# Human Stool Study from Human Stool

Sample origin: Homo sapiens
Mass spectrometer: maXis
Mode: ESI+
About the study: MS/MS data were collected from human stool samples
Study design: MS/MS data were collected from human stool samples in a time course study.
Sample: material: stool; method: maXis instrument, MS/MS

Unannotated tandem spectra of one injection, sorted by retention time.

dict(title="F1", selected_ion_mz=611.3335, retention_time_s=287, moz=np.array([611.3293, 345.1825, 470.2640, 608.8134, 343.1678, 486.2611, 608.3205, 344.1720, 609.3256, 261.1325, 591.3209, 349.1862, 609.8171, 129.1046]), abundance=np.array([1000, 405, 285, 279, 265, 251, 222, 200, 185, 140, 119, 112, 111, 100]))

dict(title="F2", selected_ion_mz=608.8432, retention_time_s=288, moz=np.array([133.0892, 470.2670, 345.1821, 486.2543, 437.2338, 343.1608, 344.1724, 468.2455, 136.0766, 173.1307, 349.1819, 423.1620, 346.1858, 166.0853]), abundance=np.array([1000, 756, 723, 596, 480, 468, 421, 402, 383, 355, 319, 315, 295, 291]))

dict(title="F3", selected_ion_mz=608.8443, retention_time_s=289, moz=np.array([470.2643, 345.1769, 486.2595, 344.1709, 471.2743, 343.1664, 261.1311, 136.0779, 217.1049, 346.1851, 487.2487, 287.1459, 133.0862, 329.1476]), abundance=np.array([1000, 532, 458, 329, 306, 256, 212, 195, 190, 186, 173, 171, 161, 161]))

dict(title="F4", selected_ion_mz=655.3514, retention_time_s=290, moz=np.array([655.3533, 652.8476, 653.3337, 261.1617, 393.2108, 437.2324, 133.0843, 652.3470, 146.0606, 173.1281, 171.1176, 135.0874, 137.0591, 305.1481]), abundance=np.array([1000, 251, 184, 175, 141, 136, 127, 127, 117, 112, 109, 101, 98, 98]))

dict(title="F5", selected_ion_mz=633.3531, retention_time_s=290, moz=np.array([630.3305, 133.0872, 630.8324, 187.1462, 631.3364, 137.0606, 608.8388, 305.1481, 229.1550, 177.1110, 287.1521, 343.1756, 221.1373, 481.2687]), abundance=np.array([1000, 849, 831, 499, 489, 474, 471, 459, 447, 402, 381, 354, 341, 338]))

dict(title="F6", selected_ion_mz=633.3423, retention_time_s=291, moz=np.array([633.3381, 630.3330, 630.8221, 133.0863, 261.1305, 631.3350, 229.1540, 177.1120, 195.1174, 151.1009, 217.1074, 608.8432, 173.0795, 243.1215]), abundance=np.array([1000, 200, 199, 191, 99, 96, 87, 69, 69, 69, 67, 59, 55, 55]))

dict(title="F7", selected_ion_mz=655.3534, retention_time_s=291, moz=np.array([655.3558, 133.0882, 652.8469, 652.3356, 120.0808, 525.2891, 155.0718, 437.2606, 111.0455, 653.3473, 148.0565, 257.1467, 305.1567, 197.1243]), abundance=np.array([1000, 448, 335, 245, 193, 164, 153, 138, 131, 131, 128, 121, 121, 120]))

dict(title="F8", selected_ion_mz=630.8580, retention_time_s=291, moz=np.array([133.0862, 481.2536, 217.1056, 393.2145, 111.0453, 287.1441, 143.1180, 437.2361, 243.1170, 261.1323, 175.0985, 482.2662, 342.1031, 360.1554]), abundance=np.array([1000, 812, 607, 584, 550, 543, 520, 506, 498, 498, 457, 449, 438, 427]))

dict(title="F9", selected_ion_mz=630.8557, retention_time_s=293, moz=np.array([177.1125, 437.2431, 393.2124, 133.0853, 261.1317, 137.0593, 349.1831, 481.2528, 586.3168, 199.0992, 608.3227, 305.1630, 201.1224, 547.2773]), abundance=np.array([1000, 963, 959, 926, 894, 838, 815, 760, 736, 662, 611, 551, 514, 491]))

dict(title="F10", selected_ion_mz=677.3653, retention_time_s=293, moz=np.array([677.3603, 675.3520, 133.0884, 674.3462, 305.1541, 481.2562, 393.2042, 261.1292, 674.8565, 349.1803, 482.2803, 247.0977, 372.1601, 165.1005]), abundance=np.array([1000, 119, 117, 111, 105, 96, 95, 93, 93, 92, 88, 80, 69, 67]))

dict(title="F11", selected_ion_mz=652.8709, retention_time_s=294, moz=np.array([349.1800, 217.1056, 305.1598, 133.0858, 173.0824, 177.1135, 393.2214, 393.2096, 261.1314, 187.1407, 243.1214, 437.2313, 285.1316, 301.1204]), abundance=np.array([1000, 815, 803, 764, 752, 563, 559, 527, 520, 504, 473, 461, 453, 433]))

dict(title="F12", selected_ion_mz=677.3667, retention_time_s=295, moz=np.array([677.3610, 350.1329, 235.1065, 674.3627, 207.1146, 675.3586, 177.1135, 383.1463, 674.8520, 133.0872, 283.1731, 231.1696, 303.1153, 306.1753]), abundance=np.array([1000, 551, 311, 259, 249, 246, 209, 199, 174, 168, 167, 162, 162, 151]))

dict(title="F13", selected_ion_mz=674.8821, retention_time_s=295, moz=np.array([393.2061, 261.1287, 241.0821, 283.1698, 155.0688, 467.2036, 437.2328, 120.0816, 482.2618, 569.3149, 133.0880, 525.2962, 350.1309, 187.1399]), abundance=np.array([1000, 913, 851, 782, 750, 744, 719, 688, 681, 675, 638, 613, 588, 556]))

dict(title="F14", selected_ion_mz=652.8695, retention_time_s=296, moz=np.array([133.0867, 349.1821, 177.1122, 393.2112, 261.1335, 481.2541, 437.2362, 525.2826, 217.1041, 383.1448, 304.1196, 313.1850, 95.0524, 155.0767]), abundance=np.array([1000, 817, 627, 627, 623, 613, 600, 583, 520, 437, 410, 410, 393, 390]))

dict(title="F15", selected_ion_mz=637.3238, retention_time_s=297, moz=np.array([344.1732, 343.1645, 637.3215, 345.1745, 469.2560, 512.2388, 470.2570, 513.2427, 468.2451, 346.1781, 271.1454]), abundance=np.array([1000, 360, 349, 243, 178, 151, 65, 58, 42, 29, 25]))

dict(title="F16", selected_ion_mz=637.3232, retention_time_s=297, moz=np.array([344.1723, 343.1640, 637.3227, 345.1762, 469.2570, 512.2368, 470.2630, 346.1764, 513.2397, 468.2496, 285.1574, 271.1475, 136.0762, 129.1026]), abundance=np.array([1000, 421, 329, 262, 174, 134, 67, 52, 46, 31, 27, 23, 22, 21]))

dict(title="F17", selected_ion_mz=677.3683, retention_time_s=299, moz=np.array([677.3642, 674.3609, 133.0866, 674.8611, 393.2054, 177.1103, 437.2383, 675.3535, 261.1306, 155.0686, 349.1803, 438.2382, 137.0605, 287.1534]), abundance=np.array([1000, 171, 110, 87, 67, 62, 47, 47, 42, 40, 38, 38, 36, 35]))

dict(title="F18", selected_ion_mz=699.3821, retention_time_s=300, moz=np.array([699.3766, 696.3737, 133.0871, 437.2336, 696.8744, 697.3804, 375.2006, 305.1586, 177.1116, 261.1319, 569.3113, 332.1755, 157.0875, 349.1769]), abundance=np.array([1000, 153, 119, 83, 67, 66, 66, 43, 42, 40, 40, 39, 39, 38]))

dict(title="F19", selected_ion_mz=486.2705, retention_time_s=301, moz=np.array([361.1868, 486.2698, 362.1884, 345.1416, 187.1446, 196.1051, 301.1602, 359.2011, 199.1486, 136.0802, 166.0900, 343.1764, 173.1315, 194.0828]), abundance=np.array([1000, 211, 201, 130, 85, 79, 79, 74, 72, 70, 67, 67, 56, 56]))

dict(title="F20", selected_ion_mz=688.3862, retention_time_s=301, moz=np.array([133.0859, 437.2357, 261.1318, 393.2104, 481.2581, 394.2099, 177.1122, 305.1522, 527.3319, 349.1870, 173.0776, 110.0721, 473.2339, 111.0485]), abundance=np.array([1000, 715, 660, 589, 537, 371, 366, 354, 316, 297, 292, 287, 287, 283]))

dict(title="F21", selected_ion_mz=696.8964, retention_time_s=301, moz=np.array([525.2933, 481.2595, 349.1827, 177.1117, 133.0853, 131.0731, 137.0635, 393.2057, 243.1167, 437.2335, 547.2616, 217.1077, 371.1685, 375.1950]), abundance=np.array([1000, 946, 851, 681, 646, 541, 506, 487, 475, 453, 453, 443, 434, 383]))

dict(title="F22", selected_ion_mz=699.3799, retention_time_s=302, moz=np.array([699.3770, 133.0869, 696.3709, 696.8688, 697.3695, 177.1117, 349.1824, 261.1285, 305.1553, 437.2412, 438.2396, 394.2163, 393.2033, 607.2762]), abundance=np.array([1000, 142, 127, 116, 105, 92, 76, 67, 64, 53, 50, 40, 39, 39]))

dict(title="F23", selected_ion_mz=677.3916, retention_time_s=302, moz=np.array([133.0859, 177.1107, 239.1507, 143.1183, 111.0452, 155.0669, 219.1198, 437.2402, 131.0694, 674.8592, 674.3474, 363.1830, 383.1405, 672.2723]), abundance=np.array([1000, 666, 235, 208, 205, 197, 180, 178, 175, 171, 170, 166, 137, 135]))

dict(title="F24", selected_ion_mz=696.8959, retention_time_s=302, moz=np.array([133.0856, 437.2381, 177.1123, 393.2109, 481.2625, 525.2858, 349.1835, 155.0714, 113.0628, 569.3065, 261.1295, 572.2089, 197.1325, 375.2027]), abundance=np.array([1000, 873, 831, 665, 657, 648, 643, 516, 476, 425, 417, 375, 344, 344]))

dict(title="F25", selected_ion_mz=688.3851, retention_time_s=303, moz=np.array([217.1042, 481.2625, 305.1571, 133.0873, 438.2397, 229.0476, 261.1294, 349.1799, 393.2161, 120.0814, 525.2946, 137.0593, 239.1572, 482.2633]), abundance=np.array([1000, 894, 828, 801, 766, 757, 730, 686, 668, 588, 580, 558, 558, 540]))

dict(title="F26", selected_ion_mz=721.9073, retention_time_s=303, moz=np.array([133.0867, 437.2454, 718.8751, 718.3871, 177.1122, 155.0698, 305.1559, 120.0846, 720.3774, 525.2886, 229.0536, 393.2036, 219.1195, 569.3208]), abundance=np.array([1000, 625, 527, 514, 448, 416, 403, 383, 376, 342, 294, 274, 262, 249]))

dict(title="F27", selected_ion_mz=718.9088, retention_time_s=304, moz=np.array([133.0868, 217.1053, 437.2355, 177.1121, 481.2598, 261.1299, 393.2076, 229.0496, 463.2503, 569.3235, 139.0744, 349.1807, 525.2851, 309.1583]), abundance=np.array([1000, 500, 471, 442, 420, 405, 255, 253, 239, 224, 219, 219, 206, 198]))

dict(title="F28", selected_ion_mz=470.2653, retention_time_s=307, moz=np.array([345.1807, 470.2645, 346.1857, 344.1756, 199.1800, 166.0857, 180.1020, 227.1737, 285.1628, 178.0852, 272.1599, 167.0908, 187.1091, 330.1540]), abundance=np.array([1000, 522, 297, 108, 93, 88, 86, 73, 73, 60, 55, 42, 37, 36]))

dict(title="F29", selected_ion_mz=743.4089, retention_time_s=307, moz=np.array([743.4041, 740.3972, 133.0843, 305.1586, 740.8922, 349.1804, 741.3976, 393.2094, 155.0743, 221.1415, 261.1290, 287.1530, 481.2617, 437.2315]), abundance=np.array([1000, 198, 129, 121, 90, 89, 85, 65, 62, 62, 59, 58, 54, 53]))

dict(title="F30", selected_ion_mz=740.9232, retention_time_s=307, moz=np.array([133.0851, 481.2614, 437.2379, 525.2811, 393.2117, 155.0712, 349.1814, 569.3055, 613.3395, 111.0469, 177.1098, 136.0803, 394.2038, 217.1012]), abundance=np.array([1000, 902, 603, 603, 596, 565, 552, 491, 468, 461, 461, 444, 444, 427]))

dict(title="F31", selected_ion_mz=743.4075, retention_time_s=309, moz=np.array([743.4048, 177.1146, 133.0881, 740.3949, 741.3932, 740.8954, 393.2072, 137.0619, 155.0709, 331.1726, 270.1774, 370.2087, 186.0864, 525.2787]), abundance=np.array([1000, 151, 150, 137, 102, 96, 80, 74, 71, 66, 65, 65, 57, 57]))

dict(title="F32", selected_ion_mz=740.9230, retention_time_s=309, moz=np.array([133.0875, 177.1098, 349.1824, 221.1347, 437.2384, 243.1213, 481.2597, 155.0699, 199.0939, 334.1494, 141.0498, 129.0525, 419.2304, 125.0622]), abundance=np.array([1000, 626, 400, 332, 311, 305, 293, 267, 265, 257, 251, 246, 232, 221]))

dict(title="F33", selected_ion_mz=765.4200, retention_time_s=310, moz=np.array([765.4163, 762.4131, 133.0872, 244.1279, 393.2116, 762.9065, 763.4086, 481.2722, 569.3199, 437.2349, 349.1828, 305.1557, 177.1134, 199.0851]), abundance=np.array([1000, 195, 129, 114, 108, 103, 93, 73, 61, 59, 57, 49, 46, 46]))

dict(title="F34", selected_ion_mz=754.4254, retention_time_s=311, moz=np.array([133.0873, 393.2069, 349.1797, 437.2392, 177.1099, 526.2996, 569.3002, 613.3413, 305.1584, 261.1317, 131.0736, 525.2858, 175.0948, 375.1943]), abundance=np.array([1000, 727, 593, 480, 442, 396, 344, 338, 328, 323, 288, 280, 265, 240]))

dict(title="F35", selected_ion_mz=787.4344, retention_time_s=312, moz=np.array([787.4288, 133.0862, 784.4229, 784.9186, 463.2633, 177.1127, 331.1761, 221.1357, 481.2567, 305.1678, 551.3104, 239.1484, 701.3556, 178.1139]), abundance=np.array([1000, 174, 148, 116, 83, 82, 79, 72, 67, 64, 60, 60, 59, 58]))

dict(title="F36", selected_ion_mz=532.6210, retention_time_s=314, moz=np.array([437.2346, 532.6162, 393.2083, 481.2627, 530.6085, 525.2835, 133.0874, 349.1856, 177.1118, 207.1247, 146.1064, 240.0971, 239.1130, 175.0828]), abundance=np.array([1000, 710, 558, 459, 425, 420, 375, 372, 369, 363, 355, 346, 324, 315]))

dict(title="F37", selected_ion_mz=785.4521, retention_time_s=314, moz=np.array([177.1111, 305.1551, 133.0881, 217.1149, 437.2393, 393.2145, 331.1694, 221.1413, 525.2880, 134.0911, 261.1283, 375.1924, 482.2779, 371.2241]), abundance=np.array([1000, 673, 653, 595, 469, 411, 362, 353, 338, 335, 283, 280, 268, 262]))

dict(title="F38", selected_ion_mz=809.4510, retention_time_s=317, moz=np.array([809.4450, 155.0704, 133.0862, 177.1132, 137.0576, 806.4385, 134.0892, 806.9312, 807.4037, 331.1735, 181.1066, 327.1970, 515.2365, 570.3058]), abundance=np.array([1000, 390, 338, 305, 280, 275, 273, 191, 181, 172, 154, 152, 149, 149]))

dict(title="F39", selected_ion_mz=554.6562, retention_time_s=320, moz=np.array([133.0877, 177.1142, 137.0591, 182.0816, 481.2698, 217.0765, 111.0432, 180.1059, 357.0985, 99.0441, 193.0624, 151.0725, 199.0959, 405.7914]), abundance=np.array([1000, 488, 471, 424, 399, 388, 346, 310, 302, 291, 285, 282, 271, 255]))

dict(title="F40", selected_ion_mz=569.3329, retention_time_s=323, moz=np.array([133.0862, 180.1029, 113.0621, 349.1898, 227.1785, 199.1827, 134.0867, 291.1752, 569.3326, 175.0932, 442.2581, 301.1085, 255.1964, 551.1919]), abundance=np.array([1000, 398, 272, 262, 233, 225, 218, 210, 206, 194, 190, 188, 184, 182]))

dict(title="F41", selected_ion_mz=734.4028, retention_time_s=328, moz=np.array([296.1972, 491.2165, 166.0534, 265.1194, 197.1281, 455.2608, 583.3281, 227.1016, 326.1695, 492.2163, 199.1073, 201.1244, 297.1981, 169.1340]), abundance=np.array([1000, 885, 808, 757, 633, 528, 510, 416, 396, 389, 366, 355, 348, 304]))

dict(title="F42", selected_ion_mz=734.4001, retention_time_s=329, moz=np.array([296.1979, 227.1051, 197.1281, 265.1227, 491.2156, 169.1336, 583.3243, 342.1827, 166.0557, 326.1686, 492.3127, 297.1999, 343.1830, 584.3334]), abundance=np.array([1000, 757, 749, 647, 625, 483, 334, 296, 257, 228, 212, 195, 180, 176]))

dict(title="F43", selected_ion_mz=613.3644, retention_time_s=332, moz=np.array([147.0470, 331.0815, 136.0750, 229.1556, 177.1140, 202.0851, 344.1800, 508.1962, 492.2397, 308.0277, 180.0970, 401.1476, 361.0181, 468.2555]), abundance=np.array([1000, 880, 838, 695, 677, 677, 665, 635, 617, 611, 575, 569, 557, 551]))

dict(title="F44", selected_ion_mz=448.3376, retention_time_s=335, moz=np.array([430.3306, 428.3102, 325.1549, 431.3340, 273.2215, 191.1117, 292.0946, 324.1461, 160.1194, 150.0935, 160.0955, 156.0785, 211.1362, 128.0690]), abundance=np.array([1000, 559, 440, 345, 326, 226, 224, 215, 208, 198, 191, 179, 175, 172]))

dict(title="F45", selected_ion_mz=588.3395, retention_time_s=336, moz=np.array([299.1751, 464.2146, 300.1771, 173.1274, 297.1226, 466.2336, 180.1055, 120.0822, 465.2241, 227.1011, 279.1670, 574.3311, 468.2783, 423.2498]), abundance=np.array([1000, 204, 132, 109, 102, 87, 66, 61, 60, 57, 45, 43, 43, 42]))

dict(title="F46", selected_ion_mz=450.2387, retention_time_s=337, moz=np.array([325.1552, 326.1565, 430.3325, 431.3344, 310.1299, 128.0709, 450.2340, 136.0804, 255.2124, 331.2166, 325.2019, 250.1096, 100.0758, 120.0820]), abundance=np.array([1000, 266, 174, 140, 102, 63, 58, 57, 41, 41, 40, 33, 32, 31]))

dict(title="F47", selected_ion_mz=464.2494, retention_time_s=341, moz=np.array([464.2458, 446.2338, 161.0931, 431.2679, 120.0817, 181.0483, 447.2384, 301.1670, 114.0525, 243.1762, 324.1625, 303.1700, 234.1150, 151.0732]), abundance=np.array([1000, 265, 172, 167, 163, 152, 147, 135, 133, 125, 125, 120, 119, 118]))

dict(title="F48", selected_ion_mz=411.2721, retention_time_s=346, moz=np.array([411.2718, 273.0359, 352.2537, 351.2565, 137.0628, 409.2447, 243.1234, 379.0716, 164.0675, 343.1254, 150.0876, 120.0889, 187.1478, 115.0437]), abundance=np.array([1000, 205, 169, 152, 140, 116, 110, 106, 103, 100, 96, 95, 95, 92]))

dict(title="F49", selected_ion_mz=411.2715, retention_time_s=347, moz=np.array([411.2715, 107.0519, 287.1385, 341.2394, 127.0371, 275.1840, 380.0572, 136.0268, 311.1711, 296.1136, 155.0742, 244.0900, 189.0651, 255.0595]), abundance=np.array([1000, 123, 101, 88, 87, 87, 86, 83, 81, 78, 76, 76, 74, 74]))

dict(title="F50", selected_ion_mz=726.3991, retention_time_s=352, moz=np.array([296.1976, 227.1021, 326.1680, 583.3235, 342.1797, 249.1265, 197.1279, 455.2672, 150.0611, 475.2243, 344.1758, 169.1345, 245.1276, 337.1537]), abundance=np.array([1000, 801, 620, 453, 438, 293, 288, 283, 279, 254, 239, 223, 223, 223]))

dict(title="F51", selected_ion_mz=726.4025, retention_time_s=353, moz=np.array([227.1022, 197.1279, 296.1961, 583.3257, 395.2642, 326.1710, 342.1820, 475.2221, 249.1263, 199.1084, 150.0580, 455.2640, 228.1058, 492.3158]), abundance=np.array([1000, 780, 583, 450, 420, 410, 390, 372, 368, 293, 285, 258, 222, 210]))

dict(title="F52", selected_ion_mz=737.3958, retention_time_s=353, moz=np.array([197.1290, 169.1338, 296.1990, 180.1055, 297.1979, 227.0984, 367.2696, 395.2632, 396.2742, 137.0582, 197.1587, 171.1475, 217.0852, 249.1254]), abundance=np.array([1000, 715, 675, 245, 202, 189, 184, 178, 153, 150, 143, 141, 134, 126]))

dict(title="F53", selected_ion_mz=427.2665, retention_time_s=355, moz=np.array([427.2650, 128.0811, 173.1312, 150.0877, 343.1624, 300.1890, 236.1205, 308.0885, 363.2170, 286.1026, 152.0838, 180.0993, 375.0750, 339.0926]), abundance=np.array([1000, 169, 169, 154, 140, 135, 132, 129, 127, 126, 123, 123, 123, 121]))

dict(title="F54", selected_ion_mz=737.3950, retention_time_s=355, moz=np.array([197.1285, 296.1951, 129.0977, 198.1305, 155.0733, 169.1330, 331.1837, 229.1507, 492.3015, 334.1348, 382.1374, 403.0850, 427.2634, 735.2765]), abundance=np.array([1000, 333, 299, 272, 254, 252, 234, 200, 195, 190, 188, 188, 186, 186]))

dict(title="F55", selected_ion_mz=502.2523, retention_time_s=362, moz=np.array([345.1458, 126.0885, 242.1145, 145.1038, 357.1536, 259.1417, 377.1447, 150.0912, 337.1178, 500.3065, 305.0467, 226.0801, 378.1478, 180.1009]), abundance=np.array([1000, 218, 171, 169, 169, 163, 163, 158, 155, 155, 153, 148, 137, 135]))

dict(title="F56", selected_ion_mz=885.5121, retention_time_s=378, moz=np.array([885.5094, 883.4846, 760.4314, 343.1634, 168.1047, 761.4294, 155.0689, 110.0715, 279.1463, 469.2539, 609.7849, 456.1989, 644.4871, 763.0448]), abundance=np.array([1000, 148, 143, 142, 123, 114, 102, 82, 76, 73, 73, 72, 72, 71]))

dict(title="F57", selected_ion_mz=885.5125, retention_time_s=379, moz=np.array([885.5151, 343.1611, 760.4207, 883.4902, 173.0816, 761.4285, 593.3344, 167.0740, 464.1416, 468.2451, 370.6537, 592.4412, 747.2869, 635.3474]), abundance=np.array([1000, 169, 160, 154, 106, 105, 91, 89, 84, 84, 77, 77, 76, 71]))

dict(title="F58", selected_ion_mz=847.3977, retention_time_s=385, moz=np.array([847.4026, 300.1360, 628.2831, 120.0835, 413.2177, 329.1518, 211.1459, 146.0583, 417.1742, 261.1196, 268.1646, 183.1504, 293.1288, 637.2740]), abundance=np.array([1000, 552, 550, 483, 445, 388, 381, 350, 348, 343, 341, 326, 314, 300]))

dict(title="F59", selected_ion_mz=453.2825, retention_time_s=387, moz=np.array([453.2797, 393.2636, 451.2651, 185.1320, 187.1454, 161.1339, 180.1021, 245.1608, 177.0553, 173.1326, 250.1124, 253.2026, 207.1073, 163.0405]), abundance=np.array([1000, 305, 150, 128, 128, 125, 123, 119, 118, 113, 110, 110, 107, 104]))

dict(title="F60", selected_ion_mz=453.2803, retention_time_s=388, moz=np.array([453.2796, 393.2569, 375.2473, 351.2524, 341.2388, 394.2664, 131.0867, 147.1145, 157.0981, 133.0986, 145.0992, 326.1745, 180.1026, 181.0731]), abundance=np.array([1000, 210, 189, 161, 140, 128, 120, 113, 100, 99, 99, 96, 95, 89]))

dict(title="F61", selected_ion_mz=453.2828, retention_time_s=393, moz=np.array([453.2810, 145.1030, 393.2608, 351.2527, 109.1018, 357.1550, 163.1422, 199.1474, 375.2498, 147.1187, 166.0834, 297.1307, 263.1771, 352.2674]), abundance=np.array([1000, 153, 134, 110, 104, 97, 93, 90, 90, 88, 86, 76, 69, 69]))

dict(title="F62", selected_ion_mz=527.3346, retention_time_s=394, moz=np.array([527.3347, 473.3132, 455.2926, 168.1003, 133.0895, 145.1070, 456.1848, 314.1580, 355.1629, 273.1502, 217.1146, 504.2594, 466.2018, 159.1189]), abundance=np.array([1000, 235, 158, 137, 119, 105, 96, 92, 90, 85, 84, 82, 81, 79]))

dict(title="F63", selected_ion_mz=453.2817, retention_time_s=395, moz=np.array([453.2814, 351.2513, 199.1427, 393.2627, 113.0927, 379.3173, 375.2447, 329.2196, 450.3146, 309.1248, 254.1681, 113.1181, 329.1571, 147.1110]), abundance=np.array([1000, 151, 136, 124, 119, 105, 104, 101, 93, 92, 90, 89, 89, 87]))

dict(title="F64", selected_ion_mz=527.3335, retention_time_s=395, moz=np.array([527.3325, 119.0865, 473.2998, 168.0976, 161.1247, 217.1553, 147.1190, 264.2517, 329.2365, 455.2942, 159.1264, 143.1039, 177.1161, 234.1330]), abundance=np.array([1000, 223, 216, 171, 154, 149, 143, 130, 130, 129, 120, 115, 115, 113]))

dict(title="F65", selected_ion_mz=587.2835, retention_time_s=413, moz=np.array([299.1371, 587.2828, 300.1397, 301.1453, 585.2720, 255.1445, 452.2314, 180.1008, 202.0811, 361.1964, 510.3203, 354.1740, 385.1814, 446.3580]), abundance=np.array([1000, 701, 237, 146, 130, 110, 88, 79, 70, 66, 66, 65, 65, 65]))

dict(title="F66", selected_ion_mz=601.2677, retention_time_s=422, moz=np.array([299.1395, 300.1452, 303.1340, 285.1264, 321.2113, 301.1535, 301.1230, 326.2433, 325.1420, 180.1052, 526.2003, 308.0291, 461.9348, 589.3443]), abundance=np.array([1000, 297, 168, 117, 76, 75, 72, 64, 53, 51, 51, 50, 50, 49]))

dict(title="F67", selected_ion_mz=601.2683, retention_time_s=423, moz=np.array([299.1400, 300.1423, 285.1228, 299.2007, 303.1316, 315.1359, 301.1517, 166.0956, 329.1867, 317.1638, 147.1124, 221.0957, 226.1099, 296.9220]), abundance=np.array([1000, 317, 167, 82, 71, 65, 63, 63, 59, 46, 43, 43, 43, 42]))

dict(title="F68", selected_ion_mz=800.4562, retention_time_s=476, moz=np.array([413.2679, 409.1763, 414.2698, 373.2732, 391.2841, 410.1797, 355.2627, 309.2570, 431.2784, 374.2763, 411.2516, 392.2873, 605.3929, 401.7491]), abundance=np.array([1000, 470, 180, 127, 125, 115, 68, 55, 42, 40, 38, 34, 26, 25]))

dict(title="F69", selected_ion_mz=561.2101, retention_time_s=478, moz=np.array([301.1053, 561.2108, 283.0928, 302.1091, 284.0978, 267.1618, 189.0621, 187.1157, 428.2713, 130.0844, 163.0102, 397.2798, 177.0582, 346.2220]), abundance=np.array([1000, 693, 674, 211, 186, 66, 47, 45, 44, 43, 42, 42, 41, 41]))

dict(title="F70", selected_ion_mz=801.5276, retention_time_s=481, moz=np.array([411.2507, 413.2654, 412.2534, 414.2684, 437.1928, 409.1758, 415.2701, 429.2641, 410.1829, 119.0886, 431.2706, 391.2814, 374.2793, 409.2509]), abundance=np.array([1000, 657, 407, 205, 73, 48, 33, 30, 29, 23, 23, 23, 22, 21]))

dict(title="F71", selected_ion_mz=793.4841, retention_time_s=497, moz=np.array([437.1929, 438.1969, 379.2802, 439.2025, 378.2704, 377.2664, 380.2817, 436.2807, 438.3134, 597.6583, 248.1329, 396.7568, 99.0509, 181.0719]), abundance=np.array([1000, 327, 214, 50, 42, 39, 29, 23, 22, 22, 21, 21, 21, 21]))

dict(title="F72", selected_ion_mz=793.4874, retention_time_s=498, moz=np.array([437.1920, 438.1964, 379.2827, 377.2657, 380.2870, 439.1991, 438.2731, 287.1092, 127.0777, 281.0886, 381.1749, 375.2537, 334.1063, 437.0380]), abundance=np.array([1000, 284, 175, 153, 80, 63, 44, 41, 37, 37, 37, 36, 34, 34]))

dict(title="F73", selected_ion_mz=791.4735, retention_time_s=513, moz=np.array([377.2674, 437.1927, 378.2714, 438.1980, 379.2743, 375.2534, 435.2727, 317.2438, 155.0687, 120.0856, 168.1000, 358.2719, 380.8339, 233.0766]), abundance=np.array([1000, 715, 239, 187, 52, 42, 40, 38, 32, 32, 30, 26, 26, 25]))

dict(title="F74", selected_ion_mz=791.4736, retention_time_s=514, moz=np.array([377.2660, 437.1931, 378.2719, 438.1965, 379.2774, 439.2004, 435.2713, 358.2763, 374.2499, 501.1857, 376.2512, 375.2465, 122.8827, 380.2802]), abundance=np.array([1000, 941, 231, 190, 65, 58, 43, 41, 40, 40, 40, 37, 34, 32]))

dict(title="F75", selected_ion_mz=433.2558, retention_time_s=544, moz=np.array([433.2568, 201.1604, 145.1011, 135.0794, 135.1219, 331.2318, 371.1698, 272.8018, 355.2279, 373.2312, 309.0445, 431.2964, 181.1171, 133.0696]), abundance=np.array([1000, 170, 167, 165, 161, 150, 139, 138, 135, 128, 125, 125, 116, 113]))

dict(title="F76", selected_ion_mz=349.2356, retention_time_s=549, moz=np.array([349.2343, 47.9748, 172.1178, 311.0045, 122.0310, 220.1564, 159.1176, 147.0856, 109.1018, 101.0169, 163.1141, 265.1389, 108.0889, 311.1909]), abundance=np.array([1000, 127, 121, 103, 99, 99, 98, 92, 90, 88, 87, 87, 84, 84]))

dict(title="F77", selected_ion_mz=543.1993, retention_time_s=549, moz=np.array([543.1971, 283.0930, 212.0473, 284.0928, 149.1315, 301.1049, 533.4833, 295.0987, 105.1172, 107.0478, 287.1423, 349.2310, 326.1816, 189.9347]), abundance=np.array([1000, 562, 112, 98, 88, 72, 70, 68, 64, 64, 64, 64, 63, 58]))

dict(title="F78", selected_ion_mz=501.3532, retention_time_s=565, moz=np.array([501.3510, 499.3739, 499.3244, 184.0705, 333.1973, 265.3026, 209.0786, 439.3221, 168.9559, 470.7714, 288.2038, 327.2589, 146.0986, 219.1073]), abundance=np.array([1000, 167, 74, 73, 70, 61, 59, 58, 57, 57, 56, 56, 54, 53]))

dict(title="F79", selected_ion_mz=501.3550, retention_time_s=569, moz=np.array([501.3541, 499.3769, 224.0956, 187.1503, 350.2057, 376.3159, 247.1707, 275.2108, 197.0898, 380.1740, 320.2784, 393.9547, 150.1073, 161.1301]), abundance=np.array([1000, 423, 156, 139, 127, 124, 123, 121, 112, 109, 108, 105, 103, 103]))

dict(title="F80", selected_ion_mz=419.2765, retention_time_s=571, moz=np.array([419.2764, 317.2430, 359.2536, 177.0913, 215.1768, 163.0747, 339.2016, 191.1002, 138.0661, 291.1848, 356.1634, 141.1158, 351.2475, 181.1385]), abundance=np.array([1000, 155, 88, 63, 57, 52, 51, 51, 49, 46, 43, 42, 42, 41]))

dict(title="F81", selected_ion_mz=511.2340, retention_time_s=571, moz=np.array([511.2342, 452.2177, 184.0741, 393.2038, 337.2739, 451.2111, 453.2275, 165.0902, 379.1955, 439.2010, 328.1842, 193.1091, 438.2048, 293.2035]), abundance=np.array([1000, 185, 75, 65, 64, 61, 53, 47, 44, 40, 38, 37, 37, 34]))

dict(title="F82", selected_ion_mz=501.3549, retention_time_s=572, moz=np.array([501.3569, 499.3706, 293.2057, 149.1358, 467.3151, 110.0734, 178.0872, 315.2066, 459.3483, 133.0870, 469.3649, 342.7608, 277.1806, 119.0520]), abundance=np.array([1000, 119, 85, 78, 75, 65, 61, 56, 56, 54, 54, 53, 51, 50]))

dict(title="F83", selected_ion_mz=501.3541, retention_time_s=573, moz=np.array([501.3552, 499.3760, 419.2751, 327.2271, 383.1014, 147.1193, 313.2133, 268.1435, 396.0797, 447.2576, 461.1609, 224.1006, 217.1290, 265.1023]), abundance=np.array([1000, 120, 108, 58, 57, 55, 55, 52, 52, 51, 50, 49, 49, 49]))

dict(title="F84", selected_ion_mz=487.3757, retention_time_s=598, moz=np.array([487.3747, 313.2733, 314.2696, 98.9835, 153.0880, 301.1375, 485.3520, 131.1178, 427.2702, 230.0811, 256.1941, 247.1671, 201.8857, 336.1544]), abundance=np.array([1000, 644, 217, 161, 145, 117, 106, 95, 95, 94, 93, 92, 87, 85]))

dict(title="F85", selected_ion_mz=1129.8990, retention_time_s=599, moz=np.array([359.2950, 360.2982, 341.2837, 323.2733, 361.3009, 342.2874, 249.1845, 195.1380, 223.1687, 163.1487, 169.1227, 263.1995, 177.1638, 149.1324]), abundance=np.array([1000, 267, 167, 60, 49, 44, 42, 41, 37, 37, 37, 35, 34, 31]))

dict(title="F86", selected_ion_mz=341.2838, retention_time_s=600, moz=np.array([323.2724, 213.1627, 341.2806, 159.1168, 187.1473, 301.1387, 133.1020, 161.1338, 131.0851, 149.1337, 185.1329, 227.1803, 147.1168, 107.0880]), abundance=np.array([1000, 827, 552, 490, 466, 424, 423, 412, 400, 373, 337, 337, 309, 306]))

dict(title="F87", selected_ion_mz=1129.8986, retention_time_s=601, moz=np.array([359.2945, 360.2983, 341.2833, 323.2709, 149.1325, 361.3002, 342.2885, 191.1791, 169.1234, 195.1372, 223.1697, 163.1489, 237.1857, 249.1844]), abundance=np.array([1000, 302, 152, 55, 51, 48, 45, 42, 41, 39, 36, 34, 32, 31]))

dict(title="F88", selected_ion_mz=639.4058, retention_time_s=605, moz=np.array([639.4045, 363.2141, 364.2197, 301.1405, 344.2432, 336.2635, 320.2209, 163.1445, 357.2433, 292.2406, 234.8057, 257.1900, 307.2244, 341.2003]), abundance=np.array([1000, 613, 106, 88, 60, 55, 54, 50, 47, 45, 43, 43, 43, 43]))

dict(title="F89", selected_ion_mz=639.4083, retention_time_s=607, moz=np.array([639.4076, 363.2139, 343.2189, 319.2228, 364.2195, 341.1986, 345.1940, 345.2433, 361.2664, 301.1432, 365.2578, 308.2292, 307.2133, 263.1929]), abundance=np.array([1000, 806, 167, 154, 131, 111, 101, 97, 96, 85, 84, 72, 69, 68]))

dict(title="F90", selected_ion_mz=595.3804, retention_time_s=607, moz=np.array([595.3820, 319.2235, 301.1415, 320.2283, 331.1711, 321.1714, 299.1462, 215.0923, 300.1393, 297.2263, 593.3356, 518.3630, 341.1986, 121.1053]), abundance=np.array([1000, 649, 436, 68, 64, 62, 57, 56, 55, 53, 49, 48, 42, 42]))

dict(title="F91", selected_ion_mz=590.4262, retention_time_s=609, moz=np.array([299.1379, 180.1014, 300.1408, 307.2195, 319.2262, 301.1514, 133.0861, 247.2025, 291.2331, 166.0953, 229.1715, 293.1997, 308.2239, 279.2230]), abundance=np.array([1000, 899, 383, 298, 294, 289, 286, 246, 242, 188, 178, 176, 169, 167]))
